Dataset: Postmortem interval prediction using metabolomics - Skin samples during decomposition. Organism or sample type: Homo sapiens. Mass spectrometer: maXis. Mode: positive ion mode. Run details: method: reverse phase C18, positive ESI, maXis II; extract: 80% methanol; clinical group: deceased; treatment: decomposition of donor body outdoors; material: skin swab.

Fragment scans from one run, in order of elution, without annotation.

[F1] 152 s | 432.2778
• pic 89.062 / 11
• pic 139.046 / 13
• pic 163.080 / 10
• pic 177.112 / 21
• pic 219.063 / 11
• pic 225.048 / 10
• pic 246.085 / 10
• pic 327.175 / 10
• pic 397.256 / 14
• pic 415.253 / 100
• pic 416.215 / 18
• pic 416.255 / 12
• pic 417.255 / 9
• pic 432.275 / 78

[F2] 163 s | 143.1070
• pic 80.399 / 23
• pic 89.275 / 8
• pic 91.260 / 8
• pic 97.101 / 25
• pic 98.654 / 5
• pic 104.166 / 8
• pic 108.210 / 8
• pic 125.094 / 100
• pic 127.559 / 6
• pic 138.388 / 8

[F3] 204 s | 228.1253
• pic 105.032 / 21
• pic 107.082 / 9
• pic 109.103 / 11
• pic 127.074 / 27
• pic 129.092 / 13
• pic 131.048 / 10
• pic 149.061 / 100
• pic 150.062 / 24
• pic 189.081 / 9
• pic 189.117 / 11
• pic 197.011 / 9
• pic 210.105 / 11
• pic 211.059 / 17
• pic 211.096 / 83

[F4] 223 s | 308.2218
• pic 165.124 / 4
• pic 179.092 / 2
• pic 179.130 / 2
• pic 183.094 / 2
• pic 191.110 / 2
• pic 192.133 / 3
• pic 209.076 / 2
• pic 262.211 / 4
• pic 265.147 / 2
• pic 272.202 / 2
• pic 290.209 / 22
• pic 291.166 / 3
• pic 291.211 / 11
• pic 308.218 / 100

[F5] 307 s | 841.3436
• pic 165.126 / 5
• pic 279.180 / 7
• pic 339.194 / 5
• pic 340.195 / 7
• pic 541.247 / 12
• pic 601.242 / 5
• pic 602.263 / 5
• pic 721.264 / 5
• pic 721.302 / 7
• pic 722.321 / 7
• pic 781.322 / 21
• pic 782.290 / 5
• pic 782.323 / 6
• pic 841.347 / 100

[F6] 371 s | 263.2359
• pic 109.107 / 8
• pic 123.113 / 8
• pic 163.123 / 9
• pic 166.064 / 9
• pic 169.126 / 9
• pic 176.154 / 10
• pic 179.181 / 11
• pic 189.166 / 9
• pic 219.215 / 16
• pic 245.229 / 42
• pic 246.223 / 15
• pic 246.237 / 15
• pic 246.267 / 9
• pic 263.234 / 100

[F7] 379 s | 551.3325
• pic 89.063 / 17
• pic 121.067 / 21
• pic 133.087 / 52
• pic 165.091 / 27
• pic 175.097 / 13
• pic 177.113 / 37
• pic 221.139 / 19
• pic 243.157 / 11
• pic 247.203 / 18
• pic 265.162 / 10
• pic 291.233 / 21
• pic 451.232 / 9
• pic 549.328 / 9
• pic 551.325 / 100

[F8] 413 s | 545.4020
• pic 178.068 / 5
• pic 194.122 / 4
• pic 211.150 / 5
• pic 227.089 / 6
• pic 229.146 / 5
• pic 233.078 / 5
• pic 267.103 / 5
• pic 279.223 / 5
• pic 337.097 / 21
• pic 387.234 / 7
• pic 506.341 / 4
• pic 527.378 / 5
• pic 543.373 / 5
• pic 545.398 / 100

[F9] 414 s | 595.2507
• pic 133.086 / 14
• pic 177.105 / 13
• pic 221.137 / 8
• pic 227.131 / 11
• pic 253.106 / 10
• pic 261.114 / 8
• pic 375.133 / 21
• pic 415.267 / 12
• pic 415.354 / 10
• pic 416.361 / 9
• pic 473.219 / 12
• pic 483.375 / 11
• pic 593.230 / 8
• pic 595.253 / 100

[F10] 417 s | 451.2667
• pic 91.053 / 8
• pic 131.031 / 8
• pic 140.087 / 9
• pic 163.150 / 9
• pic 181.128 / 8
• pic 187.092 / 15
• pic 243.161 / 16
• pic 255.175 / 8
• pic 257.154 / 12
• pic 431.297 / 11
• pic 435.342 / 9
• pic 436.370 / 8
• pic 449.247 / 25
• pic 451.270 / 100

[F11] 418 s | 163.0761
• pic 105.035 / 100
• pic 105.113 / 8
• pic 106.042 / 13
• pic 160.036 / 5

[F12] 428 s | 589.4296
• pic 177.115 / 13
• pic 189.111 / 12
• pic 277.224 / 30
• pic 293.194 / 10
• pic 295.194 / 10
• pic 295.223 / 20
• pic 311.191 / 14
• pic 312.040 / 10
• pic 337.086 / 13
• pic 390.081 / 10
• pic 393.302 / 11
• pic 411.318 / 11
• pic 411.362 / 20
• pic 589.434 / 100

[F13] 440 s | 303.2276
• pic 85.887 / 3
• pic 89.064 / 8
• pic 107.074 / 12
• pic 145.065 / 8
• pic 145.089 / 9
• pic 147.855 / 3
• pic 168.108 / 5
• pic 191.086 / 10
• pic 201.150 / 8
• pic 220.206 / 3
• pic 247.134 / 7
• pic 301.217 / 6
• pic 303.224 / 100

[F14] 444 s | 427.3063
• pic 96.091 / 11
• pic 149.138 / 15
• pic 165.164 / 15
• pic 170.107 / 12
• pic 201.157 / 14
• pic 239.035 / 18
• pic 253.182 / 11
• pic 265.258 / 21
• pic 281.251 / 11
• pic 283.210 / 11
• pic 366.311 / 12
• pic 411.375 / 12
• pic 425.253 / 21
• pic 427.300 / 100

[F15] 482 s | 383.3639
• pic 81.075 / 50
• pic 109.096 / 47
• pic 121.106 / 39
• pic 133.079 / 77
• pic 135.120 / 52
• pic 149.135 / 50
• pic 165.167 / 62
• pic 203.153 / 43
• pic 213.152 / 52
• pic 215.183 / 100
• pic 217.188 / 50
• pic 325.261 / 42
• pic 339.348 / 42
• pic 353.373 / 40

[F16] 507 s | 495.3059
• pic 196.172 / 6
• pic 197.177 / 9
• pic 210.158 / 5
• pic 210.184 / 5
• pic 213.148 / 16
• pic 231.101 / 6
• pic 317.333 / 6
• pic 405.342 / 5
• pic 443.414 / 6
• pic 459.410 / 6
• pic 480.348 / 5
• pic 493.409 / 11
• pic 493.447 / 7
• pic 495.305 / 100

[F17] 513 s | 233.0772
• pic 136.037 / 7
• pic 163.068 / 16
• pic 216.968 / 7
• pic 233.076 / 100

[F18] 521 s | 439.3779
• pic 121.099 / 5
• pic 139.115 / 6
• pic 157.120 / 7
• pic 203.152 / 5
• pic 263.242 / 6
• pic 265.253 / 12
• pic 266.259 / 5
• pic 403.354 / 8
• pic 421.367 / 100
• pic 422.370 / 31
• pic 423.345 / 6
• pic 423.372 / 11
• pic 437.338 / 5
• pic 439.373 / 6

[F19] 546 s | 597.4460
• pic 108.094 / 7
• pic 181.080 / 6
• pic 183.101 / 7
• pic 217.153 / 7
• pic 251.250 / 9
• pic 300.199 / 6
• pic 317.205 / 10
• pic 319.227 / 18
• pic 324.310 / 7
• pic 352.255 / 7
• pic 423.353 / 11
• pic 595.431 / 7
• pic 595.482 / 9
• pic 597.446 / 100

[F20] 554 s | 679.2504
• pic 163.079 / 11
• pic 171.102 / 12
• pic 307.277 / 13
• pic 337.060 / 22
• pic 337.105 / 97
• pic 338.102 / 13
• pic 338.121 / 12
• pic 365.065 / 21
• pic 365.138 / 100
• pic 366.135 / 30
• pic 445.237 / 13
• pic 661.494 / 13
• pic 677.434 / 17
• pic 677.534 / 30

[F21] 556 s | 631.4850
• pic 122.106 / 19
• pic 161.095 / 20
• pic 189.107 / 19
• pic 229.137 / 18
• pic 253.179 / 23
• pic 293.211 / 20
• pic 319.162 / 17
• pic 337.272 / 20
• pic 352.254 / 18
• pic 531.386 / 18
• pic 597.461 / 22
• pic 629.459 / 27
• pic 629.488 / 33
• pic 631.486 / 100

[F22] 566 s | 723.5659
• pic 202.115 / 21
• pic 233.149 / 15
• pic 233.171 / 16
• pic 307.263 / 18
• pic 395.131 / 15
• pic 411.303 / 26
• pic 443.322 / 18
• pic 548.227 / 16
• pic 655.467 / 15
• pic 721.409 / 19
• pic 721.454 / 16
• pic 721.495 / 65
• pic 721.571 / 47
• pic 723.557 / 100

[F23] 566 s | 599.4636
• pic 175.086 / 3
• pic 195.091 / 3
• pic 253.152 / 3
• pic 297.234 / 3
• pic 301.284 / 3
• pic 317.208 / 16
• pic 318.211 / 8
• pic 319.206 / 7
• pic 319.224 / 5
• pic 321.225 / 4
• pic 513.362 / 4
• pic 597.425 / 5
• pic 597.496 / 4
• pic 599.459 / 100

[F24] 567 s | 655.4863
• pic 113.053 / 39
• pic 219.150 / 38
• pic 236.170 / 38
• pic 262.227 / 41
• pic 338.108 / 40
• pic 339.122 / 40
• pic 339.278 / 54
• pic 340.303 / 46
• pic 373.194 / 41
• pic 486.376 / 43
• pic 652.604 / 64
• pic 653.555 / 75
• pic 653.593 / 79
• pic 655.491 / 100

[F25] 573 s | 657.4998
• pic 133.085 / 8
• pic 246.160 / 7
• pic 317.170 / 4
• pic 337.269 / 5
• pic 341.191 / 4
• pic 375.225 / 6
• pic 376.224 / 5
• pic 518.230 / 5
• pic 596.446 / 4
• pic 599.490 / 8
• pic 654.472 / 6
• pic 654.536 / 6
• pic 655.504 / 19
• pic 657.498 / 100

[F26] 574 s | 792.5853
• pic 115.109 / 22
• pic 133.089 / 22
• pic 159.135 / 23
• pic 163.147 / 21
• pic 233.172 / 18
• pic 295.256 / 21
• pic 337.088 / 17
• pic 366.196 / 18
• pic 398.137 / 18
• pic 428.207 / 18
• pic 539.356 / 18
• pic 788.625 / 18
• pic 789.537 / 24
• pic 792.585 / 100

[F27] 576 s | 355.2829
• pic 118.065 / 98
• pic 168.819 / 39
• pic 228.821 / 37
• pic 250.010 / 37
• pic 255.190 / 63
• pic 265.249 / 73
• pic 337.273 / 65
• pic 353.310 / 100

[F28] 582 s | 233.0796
• pic 127.760 / 3
• pic 153.006 / 4
• pic 233.081 / 100

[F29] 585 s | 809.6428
• pic 109.103 / 4
• pic 213.127 / 4
• pic 309.268 / 5
• pic 337.091 / 4
• pic 440.352 / 4
• pic 517.440 / 4
• pic 531.331 / 3
• pic 788.417 / 4
• pic 805.608 / 5
• pic 806.552 / 7
• pic 806.596 / 9
• pic 806.690 / 4
• pic 807.594 / 6
• pic 809.643 / 100
